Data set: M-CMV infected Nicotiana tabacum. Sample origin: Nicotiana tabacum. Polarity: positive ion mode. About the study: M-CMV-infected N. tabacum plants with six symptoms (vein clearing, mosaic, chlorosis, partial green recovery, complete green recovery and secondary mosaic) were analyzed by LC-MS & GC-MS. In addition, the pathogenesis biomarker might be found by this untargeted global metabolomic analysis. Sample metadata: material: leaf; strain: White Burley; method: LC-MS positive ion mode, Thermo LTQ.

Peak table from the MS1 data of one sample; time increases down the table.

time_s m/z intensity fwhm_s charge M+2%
1 154.7 6.0e5 2 - -
1 137.0 3.0e5 2 - -
1 150.9 1.8e5 2 - -
1 182.9 1.3e5 2 - -
1 168.9 1.3e5 2 - -
1 165.0 9.5e4 2 - -
32 278.4 7.0e4 2 - -
33 194.1 1.2e5 4 - -
33 348.7 6.9e4 2 - -
33 180.7 7.2e5 4 - -
33 234.8 6.0e5 4 1 20
33 156.7 3.3e5 5 - -
33 264.7 8.7e4 4 - -
33 150.9 3.2e6 4 - -
33 152.9 8.9e5 5 1 -
33 133.0 2.2e5 5 - -
33 134.9 1.7e5 5 - -
33 250.0 1.1e5 4 - -
33 183.0 7.6e4 5 - -
33 192.9 7.0e4 5 - -
34 122.9 6.6e6 5 1 15
34 166.8 4.2e6 4 1 -
34 138.8 3.9e6 4 1 2
34 146.2 1.2e6 6 1 5
34 218.8 9.6e5 5 - -
34 164.8 8.8e5 4 - -
34 105.0 7.6e5 4 1 14
34 121.0 5.6e5 4 - -
34 194.8 5.6e5 4 1 -
34 184.6 5.1e5 4 - -
34 148.9 4.2e5 4 - -
34 234.1 3.4e5 2 - -
34 220.9 3.2e5 5 1 19
34 119.0 3.1e5 5 - -
34 232.9 2.9e5 4 - -
34 219.9 2.9e5 5 - -
34 89.1 2.9e5 5 - -
34 180.1 2.6e5 3 - -
34 178.9 2.4e5 5 - -
34 262.7 1.8e5 4 - -
34 142.9 9.0e4 5 - -
34 134.1 7.4e4 4 - -
34 136.8 1.7e6 5 - -
34 152.0 7.6e5 5 - -
34 156.1 2.2e5 3 - -
34 250.7 2.2e5 4 - -
34 248.8 1.6e5 4 - -
34 246.9 1.1e5 5 - -
34 348.5 9.0e4 3 - -
34 176.9 7.9e4 5 - -
34 120.2 1.3e5 6 - -
35 212.8 7.2e4 5 - -
36 186.7 9.1e4 3 - -
37 320.9 1.5e5 2 - -
37 404.7 1.2e5 2 - -
37 337.0 8.2e4 2 - -
37 84.9 1.4e5 4 - -
38 168.8 1.3e6 2 - -
38 206.9 1.0e6 2 - -
38 290.9 8.5e5 2 1 29
38 542.7 4.9e5 1 1 -
38 374.7 4.4e5 2 - -
38 458.7 3.3e5 1 - -
38 544.7 2.3e5 1 1 23
38 626.7 1.8e5 1 1 -
38 376.8 1.5e5 2 - -
38 460.8 1.3e5 1 - -
38 710.5 1.1e5 1 1 -
38 712.6 8.7e4 1 - -
38 274.9 8.2e4 2 - -
38 208.9 2.0e5 2 - -
38 628.6 1.1e5 2 - -
38 526.7 8.7e4 1 - -
38 359.0 7.4e4 2 - -
39 112.9 2.8e5 1 - -
39 280.9 2.2e5 1 - -
39 196.9 2.1e5 2 - -
39 114.9 1.3e5 1 - -
39 199.0 1.2e5 2 - -
39 112.0 1.2e5 4 - -
39 448.8 1.0e5 1 - -
39 282.9 1.0e5 1 - -
39 366.7 1.0e5 2 - -
39 534.7 9.8e4 2 1 -
39 618.7 7.6e4 3 - -
39 450.8 7.4e4 1 - -
39 170.9 2.5e5 4 - -
39 219.1 1.5e5 2 - -
39 175.1 1.3e5 2 - -
39 263.1 9.6e4 1 - -
39 188.8 7.7e4 5 - -
39 225.2 5.9e5 1 - -
39 134.0 5.6e5 1 - -
39 133.0 4.9e5 1 - -
39 226.1 2.5e5 1 1 -
39 185.0 2.3e5 2 - -
39 304.2 8.6e4 1 1 -
39 184.1 8.5e4 2 - -
39 172.1 7.8e4 1 - -
40 147.1 1.5e6 2 - -
40 90.0 8.7e4 2 - -
40 104.0 4.0e6 2 1 -
40 320.9 8.0e4 2 1 -
40 170.0 5.9e5 3 - -
40 357.0 4.5e5 2 1 -
40 120.0 2.7e5 2 1 -
40 202.0 2.7e5 3 1 -
40 339.2 1.7e5 3 1 -
40 356.0 9.9e4 3 - -
40 307.1 6.9e4 2 - -
41 148.0 2.0e6 2 1 -
41 187.9 1.8e5 3 - -
41 334.8 1.6e5 2 1 -
41 375.0 1.3e5 3 - -
41 187.2 1.0e5 3 - -
41 84.0 1.3e5 2 - -
42 205.2 1.2e6 3 1 -
42 176.2 7.1e4 2 - -
42 198.0 5.7e5 3 1 4
42 169.1 3.6e5 2 - -
42 163.0 2.8e5 3 - -
42 204.3 2.0e5 4 - -
42 114.0 1.4e5 2 - -
42 309.2 8.1e4 2 - -
42 145.0 7.8e4 3 - -
42 177.1 7.2e4 3 1 -
43 118.0 3.8e5 2 1 -
44 138.0 2.5e5 2 1 -
44 242.2 1.7e5 2 1 -
44 93.0 1.7e5 4 1 -
44 136.9 1.6e5 3 - -
44 357.4 1.5e5 2 - -
44 154.1 1.2e5 3 - -
44 160.1 1.1e5 2 - -
44 374.3 2.0e5 2 - -
45 116.0 7.4e5 2 1 -
45 434.0 5.9e5 2 1 -
45 417.0 1.6e5 2 1 6
45 231.0 8.9e4 2 1 -
46 86.0 6.0e5 2 1 -
46 193.1 1.3e5 4 1 -
46 234.1 1.2e5 2 1 -
46 272.1 5.4e5 2 1 -
46 255.1 7.6e4 2 - -
46 226.1 4.6e5 3 1 -
47 98.0 3.8e5 2 1 -
47 286.1 5.5e5 3 1 3
47 224.9 8.3e4 2 - -
48 118.0 2.4e5 2 - -
48 210.1 2.2e6 2 1 2
48 184.1 1.0e5 2 - -
49 131.1 3.8e5 2 1 -
49 242.1 1.2e5 6 - -
49 104.0 7.2e4 2 - -
49 360.1 6.2e5 2 1 4
49 175.2 2.9e5 2 1 -
49 174.2 2.0e5 2 - -
50 335.1 2.5e5 2 1 3
50 676.9 7.4e4 2 1 6
50 255.1 4.5e5 2 1 -
51 144.0 1.5e5 2 - -
51 179.1 8.4e4 2 - -
51 277.3 8.2e4 3 - -
51 150.0 2.8e5 2 1 -
52 272.2 1.3e5 2 1 -
52 102.0 1.3e6 2 1 -
52 84.0 1.2e6 2 1 -
52 330.2 1.9e5 2 1 3
53 322.0 1.4e5 3 1 9
53 152.0 1.7e6 3 1 -
53 135.0 2.0e5 3 - -
53 133.0 7.8e4 10 - -
53 340.2 7.6e4 2 - -
54 161.1 8.3e4 2 - -
55 136.0 4.6e6 2 1 -
55 330.1 1.1e5 2 - -
58 146.0 6.2e5 2 1 -
58 118.0 1.7e6 2 1 1
58 244.1 3.6e5 2 1 -
60 256.1 3.3e5 2 1 4
60 130.1 1.7e5 3 - -
60 242.1 8.0e4 2 1 -
62 244.2 8.1e4 2 - -
63 91.0 9.0e4 15 - -
63 132.1 4.4e5 2 - -
64 168.0 2.4e5 2 - -
65 170.0 5.3e6 2 1 1
65 339.0 3.1e5 2 1 4
65 338.3 8.2e4 3 - -
66 149.1 1.7e6 2 1 -
67 240.2 6.7e5 1 1 -
67 102.1 2.5e5 2 - -
67 153.0 2.1e7 2 1 5
67 305.0 9.4e5 2 1 8
67 304.3 2.9e5 2 - -
68 150.1 3.1e5 2 1 -
69 240.3 3.5e5 2 - -
69 179.1 2.9e5 1 1 -
69 356.0 7.2e4 1 - -
70 163.1 8.7e7 2 1 1
